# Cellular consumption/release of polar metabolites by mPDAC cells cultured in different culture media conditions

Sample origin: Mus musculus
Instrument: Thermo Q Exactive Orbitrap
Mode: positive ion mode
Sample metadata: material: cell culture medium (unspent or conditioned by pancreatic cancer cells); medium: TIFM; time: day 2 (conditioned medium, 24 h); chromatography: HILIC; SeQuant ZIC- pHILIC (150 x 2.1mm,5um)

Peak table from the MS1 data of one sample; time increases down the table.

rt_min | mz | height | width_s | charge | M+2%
4.26 | 240.136 | 4.6e4 | 22 | - | -
4.26 | 250.179 | 4.2e4 | 63 | - | -
4.28 | 165.105 | 1.7e5 | 12 | - | -
4.28 | 205.091 | 7.5e4 | 18 | - | -
4.30 | 124.040 | 1.1e5 | 13 | - | -
4.30 | 191.104 | 4.5e4 | 17 | - | -
4.32 | 381.298 | 8.2e4 | 24 | - | -
4.32 | 217.098 | 7.5e4 | 11 | - | -
4.32 | 195.116 | 7.1e4 | 15 | - | -
4.32 | 104.067 | 5.7e4 | 21 | - | -
4.32 | 277.096 | 4.2e4 | 47 | - | -
4.32 | 335.159 | 4.1e4 | 27 | - | -
4.34 | 156.999 | 1.2e5 | 13 | - | -
4.34 | 342.203 | 1.1e5 | 51 | - | -
4.34 | 212.085 | 8.3e4 | 11 | - | -
4.34 | 154.062 | 5.8e4 | 13 | - | -
4.34 | 212.105 | 5.8e4 | 17 | - | -
4.36 | 261.122 | 6.7e5 | 46 | 1 | -
4.36 | 113.035 | 3.1e5 | 11 | - | -
4.36 | 302.148 | 1.2e5 | 47 | - | -
4.36 | 275.104 | 1.1e5 | 11 | - | -
4.36 | 245.125 | 1.0e5 | 17 | - | -
4.36 | 163.098 | 9.7e4 | 23 | - | -
4.36 | 77.070 | 9.4e4 | 16 | - | -
4.36 | 315.159 | 9.1e4 | 13 | - | -
4.36 | 216.067 | 9.0e4 | 11 | - | -
4.36 | 189.124 | 8.7e4 | 45 | - | -
4.36 | 353.267 | 8.5e4 | 23 | - | -
4.36 | 214.100 | 7.9e4 | 18 | - | -
4.36 | 250.052 | 6.5e4 | 10 | - | -
4.36 | 198.026 | 6.2e4 | 12 | - | -
4.36 | 360.324 | 6.1e4 | 19 | - | -
4.36 | 135.017 | 5.4e4 | 6 | - | -
4.36 | 180.087 | 4.2e4 | 5 | - | -
4.38 | 231.085 | 2.0e5 | 16 | - | -
4.38 | 136.043 | 9.4e4 | 30 | - | -
4.38 | 160.043 | 7.6e4 | 18 | - | -
4.38 | 212.106 | 7.3e4 | 17 | - | -
4.38 | 247.124 | 6.9e4 | 15 | - | -
4.38 | 195.088 | 6.6e4 | 21 | - | -
